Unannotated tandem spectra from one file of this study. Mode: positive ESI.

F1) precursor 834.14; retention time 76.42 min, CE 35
743.75 22
755.29 33
756.59 20
772.89 94
773.76 35
789.67 25
790.59 16
815.89 16
816.94 43
818.51 44
819.52 33
821.11 100
822.81 28
824.81 19

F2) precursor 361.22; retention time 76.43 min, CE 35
317.06 100
317.90 68
319.82 24
334.73 33
335.93 34
337.88 52
342.88 70
343.99 21
349.41 19
350.73 20
351.74 22
355.92 26
356.78 21
358.77 24

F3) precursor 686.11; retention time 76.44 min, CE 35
429.17 55
430.15 70
579.03 29
641.86 38
666.81 23
667.66 84
668.67 29
669.50 23
670.74 40
672.51 47
673.56 100
675.11 45
676.38 23
677.09 46

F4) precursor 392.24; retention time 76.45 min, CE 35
319.83 40
320.69 46
347.19 54
347.92 100
349.05 39
364.82 46
374.36 58
375.19 40
377.25 56
381.10 43
382.53 70
383.38 53
386.03 50
391.88 58

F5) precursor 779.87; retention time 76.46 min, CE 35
697.49 5
698.45 5
704.43 8
706.91 6
714.17 9
717.59 5
759.17 15
760.48 8
761.71 15
764.30 25
764.93 100
767.31 13
768.14 35
770.25 9

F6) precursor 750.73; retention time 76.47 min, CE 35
353.16 25
354.23 24
422.23 30
467.26 39
468.40 46
475.40 60
485.26 60
508.31 20
565.51 39
621.84 34
661.43 60
665.36 100
732.40 23
733.25 40

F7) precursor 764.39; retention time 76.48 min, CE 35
467.16 23
468.37 22
485.30 41
503.45 26
522.43 26
579.44 37
679.42 76
689.53 34
691.71 22
746.35 31
747.11 30
748.25 27
751.91 100
752.84 21

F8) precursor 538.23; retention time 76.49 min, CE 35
298.25 7
338.30 100
364.45 5
420.42 4
466.97 5
473.82 5
482.58 4
494.56 5
519.45 15
520.67 9
523.14 3
526.87 8
528.35 9
529.32 14

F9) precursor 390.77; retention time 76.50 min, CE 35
334.18 59
345.82 82
347.02 77
349.05 51
362.16 43
363.02 33
364.68 39
366.61 34
372.13 100
373.17 58
379.00 51
380.61 70
381.96 37
390.85 54

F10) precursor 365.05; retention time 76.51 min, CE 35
291.03 25
295.24 30
304.91 29
306.96 22
320.22 45
320.89 46
321.83 40
323.29 27
337.85 26
338.85 25
346.48 58
347.26 100
353.02 31
364.86 46

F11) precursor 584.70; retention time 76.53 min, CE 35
329.69 22
397.40 32
510.68 37
511.45 24
525.39 26
539.77 21
541.21 52
542.55 30
566.44 92
567.52 40
572.96 51
573.68 64
575.10 100
575.95 69

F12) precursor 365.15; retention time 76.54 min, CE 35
277.94 37
293.92 34
294.75 32
320.95 100
321.87 47
338.48 25
341.77 32
346.47 46
347.17 72
353.79 31
354.83 31
355.95 28
359.33 35
364.96 50

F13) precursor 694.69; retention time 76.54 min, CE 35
563.29 23
634.21 27
652.26 28
653.49 23
676.04 20
676.74 36
677.64 29
678.66 78
679.88 33
681.11 24
682.03 59
682.64 55
683.27 31
685.79 100

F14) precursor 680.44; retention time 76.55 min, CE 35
613.22 18
619.21 13
620.98 14
637.73 17
661.79 28
662.49 29
664.84 16
665.80 27
666.96 25
667.75 32
669.21 100
670.63 22
671.46 16
672.84 15

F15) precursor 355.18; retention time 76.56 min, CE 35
264.72 17
266.96 27
284.88 94
310.95 42
314.01 28
328.04 23
328.78 23
331.86 50
337.23 21
342.99 19
344.68 49
345.95 40
352.24 19
354.94 100

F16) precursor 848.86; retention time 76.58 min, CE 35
758.56 20
766.56 22
777.13 13
782.54 13
787.28 14
828.72 14
830.43 19
831.22 32
832.30 22
833.32 48
834.54 32
835.52 59
836.44 100
837.77 32

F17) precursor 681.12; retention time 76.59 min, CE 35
610.94 11
619.78 11
636.69 13
638.23 11
662.66 30
663.62 18
664.44 31
665.97 21
667.52 32
668.62 29
669.74 100
670.80 13
671.79 35
673.11 10

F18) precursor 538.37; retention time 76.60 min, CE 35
283.01 2
298.29 8
300.89 3
338.24 100
364.38 6
464.91 3
466.38 3
492.89 2
519.62 4
520.35 7
521.07 11
523.47 5
526.15 4
528.81 3

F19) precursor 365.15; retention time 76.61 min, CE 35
276.85 25
319.95 35
320.99 100
321.94 63
322.90 26
336.89 34
339.69 26
341.06 36
347.18 87
348.07 27
352.86 27
355.94 36
360.64 26
365.02 38

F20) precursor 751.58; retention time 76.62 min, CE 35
354.15 17
440.38 18
467.21 17
468.32 29
475.41 35
485.35 38
508.85 17
565.69 31
622.49 18
661.53 20
662.50 24
665.97 100
733.51 41
741.94 21

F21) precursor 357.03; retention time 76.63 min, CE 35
247.81 32
286.84 44
297.17 26
313.82 23
315.70 24
329.00 25
333.78 25
338.32 49
339.04 40
342.78 21
346.72 34
347.88 26
351.59 28
356.85 100

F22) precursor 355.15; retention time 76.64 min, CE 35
266.94 35
284.80 90
310.88 70
311.92 28
326.88 26
328.68 29
330.67 27
331.82 49
337.00 57
340.34 23
344.81 44
346.52 23
349.66 24
354.87 100

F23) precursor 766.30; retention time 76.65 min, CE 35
354.26 15
467.31 15
468.37 23
523.32 23
680.40 68
746.01 22
748.04 52
749.24 13
750.80 61
751.95 21
753.09 22
753.84 100
754.76 23
756.47 13

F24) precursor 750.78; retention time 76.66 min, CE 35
353.15 21
450.04 22
467.28 37
468.28 34
475.49 52
485.30 38
508.39 23
565.23 40
621.93 27
661.54 47
665.47 100
732.82 52
734.63 21
738.36 26

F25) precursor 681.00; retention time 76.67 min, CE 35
607.89 13
636.77 27
637.70 14
639.38 13
662.47 35
663.35 14
664.34 29
665.15 21
666.20 44
667.53 30
668.52 45
669.56 100
670.30 32
671.53 49

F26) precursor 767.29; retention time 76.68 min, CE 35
596.37 12
597.14 9
605.64 24
631.47 6
639.26 8
644.25 8
648.12 5
653.21 35
654.16 7
702.35 6
746.16 10
746.78 5
749.27 16
755.03 100

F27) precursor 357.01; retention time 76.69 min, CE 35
284.99 28
286.98 30
296.64 20
297.41 22
313.12 26
315.03 24
338.19 39
338.96 44
344.95 26
345.76 20
346.99 42
347.96 35
354.25 41
356.83 100

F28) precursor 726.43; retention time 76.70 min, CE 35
657.68 52
660.72 39
682.01 88
683.24 68
706.70 52
707.76 71
708.42 100
709.48 62
710.67 55
711.36 38
712.65 52
713.80 68
714.62 60
717.57 46

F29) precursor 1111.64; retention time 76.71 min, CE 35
1035.43 36
1036.16 41
1039.27 45
1040.18 37
1041.61 50
1045.54 58
1049.83 35
1091.25 39
1093.66 75
1094.40 94
1096.06 51
1096.90 61
1099.48 100
1100.14 55

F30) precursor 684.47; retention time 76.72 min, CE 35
576.22 24
610.22 24
620.25 22
623.81 22
626.43 19
666.29 94
668.45 50
669.18 66
670.37 32
672.02 100
673.01 40
674.12 20
674.86 73
675.88 18

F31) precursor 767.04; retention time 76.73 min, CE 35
596.64 22
605.46 25
631.56 8
644.23 9
653.20 50
701.84 6
702.48 6
722.62 8
746.40 17
748.68 10
749.32 10
751.57 8
754.22 22
754.88 100

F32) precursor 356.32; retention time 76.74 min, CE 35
284.98 76
285.93 100
311.96 64
328.02 48
329.09 59
331.70 64
332.74 54
338.15 91
338.94 51
344.70 54
345.66 81
346.75 99
350.45 56
351.85 55

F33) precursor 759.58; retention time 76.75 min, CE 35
468.29 19
485.22 18
673.64 56
685.81 19
689.19 18
714.94 25
739.17 25
741.20 71
742.46 25
744.56 74
746.64 53
747.41 100
748.29 27
750.07 58

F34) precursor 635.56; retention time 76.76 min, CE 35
505.56 19
523.02 20
568.29 19
574.99 15
590.71 25
617.22 94
617.82 18
619.69 68
620.59 20
621.24 15
623.48 47
625.28 100
625.98 42
626.91 18

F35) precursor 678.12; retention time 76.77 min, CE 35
591.01 35
604.08 31
615.93 29
633.41 41
635.39 57
658.31 44
659.48 100
660.45 68
663.14 48
664.97 58
665.96 39
666.73 41
668.54 80
669.39 64

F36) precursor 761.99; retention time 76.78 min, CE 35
504.47 7
588.25 8
596.54 27
605.42 32
644.22 17
648.02 11
652.91 28
653.54 10
702.03 9
741.20 17
744.42 22
746.57 16
749.28 9
750.14 100

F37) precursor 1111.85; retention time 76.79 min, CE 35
1030.46 41
1040.41 59
1041.69 63
1045.49 57
1046.21 39
1049.98 39
1067.00 49
1093.88 99
1094.53 92
1095.74 39
1096.53 61
1097.18 45
1099.58 72
1100.24 100

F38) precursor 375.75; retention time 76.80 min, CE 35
246.85 40
264.50 37
317.89 32
318.80 35
331.01 76
331.88 72
333.12 43
347.07 32
357.10 100
358.15 43
363.49 51
366.52 47
369.38 57
375.78 60

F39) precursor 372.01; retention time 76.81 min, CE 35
329.93 24
343.93 21
344.95 35
345.98 29
353.73 85
354.69 32
356.04 25
359.92 42
361.72 22
362.84 66
365.51 34
366.92 21
369.03 34
371.66 100

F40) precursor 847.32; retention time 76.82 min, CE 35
709.39 13
781.76 15
783.41 15
785.31 28
786.43 20
827.27 50
828.26 41
829.81 44
830.78 59
831.55 100
832.44 45
834.05 84
835.32 80
836.21 20

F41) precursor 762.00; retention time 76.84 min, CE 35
596.68 17
605.37 14
639.15 9
644.37 10
652.72 20
653.47 9
741.57 9
743.53 10
744.37 15
745.58 8
746.34 14
747.17 10
750.02 100
752.30 11

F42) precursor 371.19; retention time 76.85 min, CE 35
301.83 46
326.37 45
327.20 51
342.97 53
345.64 43
347.73 67
353.02 100
355.27 77
358.90 42
360.66 43
361.69 50
364.90 71
365.74 57
367.88 67

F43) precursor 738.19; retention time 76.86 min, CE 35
656.71 29
662.04 26
664.41 30
666.16 25
693.57 33
718.94 84
719.75 25
720.40 54
723.54 24
724.41 45
725.72 100
726.39 36
728.53 26
729.40 26

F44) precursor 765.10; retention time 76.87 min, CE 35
579.50 17
679.61 28
686.70 23
689.58 15
744.50 36
745.53 26
746.80 27
747.49 30
748.34 16
749.84 54
750.51 21
751.52 21
752.36 24
753.18 100

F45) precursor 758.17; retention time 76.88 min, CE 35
353.24 18
467.32 24
485.19 27
490.51 25
572.93 28
667.43 14
672.94 58
676.44 26
739.67 33
740.55 32
741.68 15
742.56 36
746.27 40
748.36 100

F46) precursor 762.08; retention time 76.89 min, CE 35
596.47 15
605.51 33
644.23 19
652.94 34
717.81 14
742.77 13
743.56 12
744.21 33
745.68 21
746.62 24
747.92 14
749.53 24
750.20 100
752.56 21

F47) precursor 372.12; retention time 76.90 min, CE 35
312.30 27
316.16 27
327.91 40
329.01 36
344.77 44
345.89 31
348.81 36
353.37 46
354.17 45
360.33 29
362.81 100
365.94 26
366.77 25
371.82 74

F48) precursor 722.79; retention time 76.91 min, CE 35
575.60 18
663.86 24
679.77 16
702.32 18
703.68 37
704.61 60
705.35 84
706.41 19
707.38 41
709.23 90
710.37 21
711.02 43
712.14 18
713.11 100

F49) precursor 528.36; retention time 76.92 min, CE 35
323.37 6
341.17 100
448.34 3
466.70 4
467.72 4
483.21 3
485.08 4
509.71 4
510.50 4
511.40 3
513.17 4
516.59 7
518.30 3
518.97 4

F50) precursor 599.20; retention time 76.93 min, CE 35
476.87 45
511.80 30
521.55 43
524.93 72
530.97 43
572.32 37
580.39 63
581.39 100
584.08 39
585.37 55
586.05 31
586.80 39
587.79 73
589.25 35

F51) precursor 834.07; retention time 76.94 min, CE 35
751.22 25
752.80 20
755.51 20
760.09 33
768.62 26
769.66 22
771.72 23
772.65 45
814.32 29
814.95 27
815.97 21
817.32 35
819.12 22
821.27 100

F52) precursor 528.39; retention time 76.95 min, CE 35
323.39 6
341.20 100
447.79 4
451.37 4
453.93 3
467.49 5
483.51 4
502.56 4
510.37 5
510.99 6
516.52 5
519.34 8
520.63 4
528.49 4

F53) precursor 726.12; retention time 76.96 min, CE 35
651.12 35
654.51 23
659.11 22
664.13 34
681.74 28
706.27 36
707.54 55
708.35 45
710.89 100
711.70 28
712.88 22
713.83 43
715.99 26
716.80 26

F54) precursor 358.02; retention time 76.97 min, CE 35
297.22 25
313.03 23
313.97 49
316.92 28
331.95 42
334.65 72
339.14 40
340.14 56
346.37 24
347.76 26
349.43 24
352.36 29
355.47 33
357.80 100

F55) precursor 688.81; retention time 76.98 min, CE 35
460.16 30
608.26 16
630.20 20
643.99 35
645.49 28
646.45 29
670.23 70
671.03 19
673.13 45
674.01 25
675.61 51
676.94 70
677.86 45
679.20 100

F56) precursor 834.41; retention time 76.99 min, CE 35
751.19 13
755.79 13
759.85 14
768.93 12
772.84 42
773.64 35
790.21 17
816.98 21
818.46 29
819.44 17
821.16 100
821.82 25
822.98 37
823.63 12

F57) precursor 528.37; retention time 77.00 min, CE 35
341.23 100
419.22 7
453.76 7
484.13 12
485.09 11
510.17 7
511.02 15
511.94 9
513.00 9
514.09 11
516.40 8
518.07 7
518.96 13
519.75 12

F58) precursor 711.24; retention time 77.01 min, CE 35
548.98 40
603.02 52
637.48 49
639.45 45
643.65 40
644.72 36
667.09 78
692.34 86
693.36 100
694.56 53
695.77 38
696.57 43
698.66 69
700.02 55

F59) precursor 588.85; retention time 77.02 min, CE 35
401.35 74
482.85 20
519.61 20
532.46 17
544.98 19
568.96 20
570.57 62
571.43 35
572.73 63
573.95 28
574.92 39
575.97 18
577.24 100
588.55 25

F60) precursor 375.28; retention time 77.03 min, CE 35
246.86 28
303.60 31
320.54 31
330.95 100
331.90 95
333.84 41
348.85 34
349.88 32
351.16 28
356.95 52
358.06 34
365.63 32
366.74 29
369.68 41

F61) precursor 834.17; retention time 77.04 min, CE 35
680.26 28
755.90 43
757.30 24
759.35 25
768.80 28
771.82 55
773.08 86
814.88 35
816.74 45
817.54 62
820.38 37
821.14 58
822.08 100
822.97 47

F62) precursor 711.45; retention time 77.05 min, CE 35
626.22 34
639.01 31
644.60 33
666.33 37
667.35 39
668.21 33
692.56 52
693.57 54
694.61 33
695.64 100
696.90 40
697.92 66
698.95 32
701.67 87

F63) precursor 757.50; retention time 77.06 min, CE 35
679.08 24
695.77 33
713.10 24
714.12 27
737.79 32
739.22 100
740.08 38
741.12 49
742.06 40
743.03 39
743.97 43
744.96 98
745.84 45
747.85 33

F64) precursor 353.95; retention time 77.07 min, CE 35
282.10 63
309.77 56
310.80 38
312.97 42
326.91 45
327.93 53
328.94 33
330.74 41
335.26 46
336.09 56
343.53 36
344.61 44
347.55 33
353.72 100

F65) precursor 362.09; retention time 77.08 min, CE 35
290.79 17
306.75 19
316.92 24
317.84 100
318.92 52
334.72 25
335.78 27
338.58 20
343.46 15
344.32 27
352.85 13
353.79 12
356.67 15
361.71 47

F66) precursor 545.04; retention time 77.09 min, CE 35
399.23 30
416.03 40
473.51 35
484.64 41
485.62 48
501.26 54
526.40 63
527.25 100
528.41 56
529.59 56
530.65 52
532.67 70
533.48 51
535.71 84

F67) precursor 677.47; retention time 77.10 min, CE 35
568.18 24
598.17 19
618.28 24
632.83 24
634.59 21
658.38 29
659.56 84
661.78 31
662.55 30
664.15 52
665.21 36
665.95 19
668.05 100
668.80 15

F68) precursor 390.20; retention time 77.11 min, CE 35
318.03 24
318.94 28
334.09 51
344.92 25
345.84 96
347.09 33
347.99 25
363.04 24
363.93 41
371.99 100
378.13 27
380.98 39
381.75 26
389.91 74

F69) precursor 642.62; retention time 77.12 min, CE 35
350.27 26
464.06 26
569.31 37
577.16 31
578.33 32
580.49 37
597.98 39
623.42 41
624.50 74
625.34 44
628.61 62
630.45 100
632.69 70
633.60 60

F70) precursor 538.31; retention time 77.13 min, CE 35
298.15 9
338.36 100
464.67 6
466.88 5
476.42 5
494.71 7
495.97 5
519.23 9
520.48 18
521.18 7
523.00 5
526.09 8
528.15 6
529.92 6

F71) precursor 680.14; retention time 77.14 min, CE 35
492.06 37
606.49 32
613.68 43
615.27 39
635.32 26
636.26 37
661.50 85
662.40 92
664.68 62
665.54 77
667.36 61
668.17 100
669.35 55
670.39 78

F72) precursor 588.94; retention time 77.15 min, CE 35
400.45 25
401.18 100
460.48 18
516.50 15
527.14 17
530.51 13
544.72 14
568.48 12
570.24 31
571.27 40
573.17 30
577.79 54
578.71 16
579.64 25

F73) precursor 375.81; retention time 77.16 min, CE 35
246.85 26
303.52 20
316.10 20
330.87 58
331.89 100
332.96 39
334.02 24
346.92 21
349.53 32
357.07 67
358.17 68
366.60 23
372.88 21
375.79 65

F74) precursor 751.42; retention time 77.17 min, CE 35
353.19 17
354.21 21
422.03 14
440.33 16
467.28 32
468.32 30
475.44 52
485.39 43
565.60 48
621.88 16
661.58 43
665.69 100
733.36 37
741.65 26

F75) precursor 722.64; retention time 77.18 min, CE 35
629.56 27
657.51 32
677.59 56
679.80 33
704.27 100
705.34 26
706.29 49
707.37 45
708.14 28
709.12 26
710.31 56
711.17 52
712.86 92
713.65 43

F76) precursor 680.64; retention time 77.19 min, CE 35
562.65 17
589.95 15
618.70 16
635.88 22
660.62 22
662.37 100
663.54 40
664.32 25
665.04 28
666.76 26
667.94 67
668.97 38
670.10 46
671.18 71

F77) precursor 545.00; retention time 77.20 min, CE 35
430.27 38
484.62 30
500.08 31
501.18 37
503.48 31
526.57 67
527.34 100
528.21 43
529.27 45
530.26 45
532.84 69
533.80 98
535.09 60
536.32 46

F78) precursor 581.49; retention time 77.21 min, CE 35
394.28 100
411.16 23
411.95 38
563.52 2

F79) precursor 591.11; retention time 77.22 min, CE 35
403.13 100
520.36 18
528.53 33
546.44 51
548.85 34
572.66 44
573.35 40
574.79 22
576.49 26
579.21 21
580.14 24
581.15 27
582.06 17
590.88 28

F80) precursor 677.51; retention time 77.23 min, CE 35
584.41 20
589.59 21
593.09 21
613.18 25
659.41 81
660.51 33
661.42 46
662.11 22
663.50 40
664.89 100
666.03 18
667.41 20
668.15 72
677.44 32

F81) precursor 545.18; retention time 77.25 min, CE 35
416.95 28
481.38 34
485.54 27
486.60 23
501.17 53
503.27 33
526.52 64
527.31 100
528.31 34
529.18 30
530.05 40
534.07 72
535.74 42
544.95 25

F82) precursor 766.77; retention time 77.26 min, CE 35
596.40 16
605.54 29
631.41 8
639.28 9
644.32 9
652.93 26
653.57 15
722.58 13
746.02 13
747.93 6
748.95 18
751.29 8
754.12 20
754.84 100

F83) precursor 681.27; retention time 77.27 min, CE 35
493.46 34
494.21 32
615.92 31
637.05 27
662.44 100
663.34 49
664.33 29
665.88 67
667.15 41
668.26 33
668.98 73
669.99 42
671.39 63
672.24 33

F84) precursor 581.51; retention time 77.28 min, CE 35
394.19 100
411.23 23
411.93 38
563.41 2

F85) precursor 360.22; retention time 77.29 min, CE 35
314.71 27
315.98 76
316.98 45
319.78 38
333.63 38
334.73 31
336.62 31
337.65 92
341.95 31
343.04 41
348.62 49
351.33 42
355.64 27
359.96 100

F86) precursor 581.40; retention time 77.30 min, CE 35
394.25 100
411.18 24
411.95 38
563.47 2

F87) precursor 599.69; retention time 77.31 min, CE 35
405.52 28
488.94 25
508.84 24
527.73 26
539.36 21
554.98 31
556.14 34
581.45 100
582.26 29
584.26 49
588.25 48
590.15 64
591.05 29
599.53 32

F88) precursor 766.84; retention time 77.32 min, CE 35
596.48 14
597.17 8
605.51 28
631.73 8
639.30 7
644.42 6
653.15 43
702.13 6
722.69 15
746.06 11
748.75 12
749.51 10
751.11 11
754.89 100

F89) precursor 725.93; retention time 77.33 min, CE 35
659.43 45
662.69 45
663.71 98
665.67 56
681.91 65
707.30 85
708.26 70
709.21 45
710.39 100
711.56 39
712.36 90
713.22 68
714.11 69
716.30 72

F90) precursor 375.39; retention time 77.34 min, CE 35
246.95 38
264.37 45
330.25 39
330.90 100
332.01 95
334.02 37
335.01 38
347.03 55
351.79 74
357.26 79
358.20 47
366.69 52
369.63 41
372.36 34

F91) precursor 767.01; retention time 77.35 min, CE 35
596.29 13
597.10 10
605.39 15
631.45 7
643.73 6
653.15 41
681.45 5
701.78 6
722.83 14
746.32 10
748.63 9
749.46 10
750.79 6
754.88 100
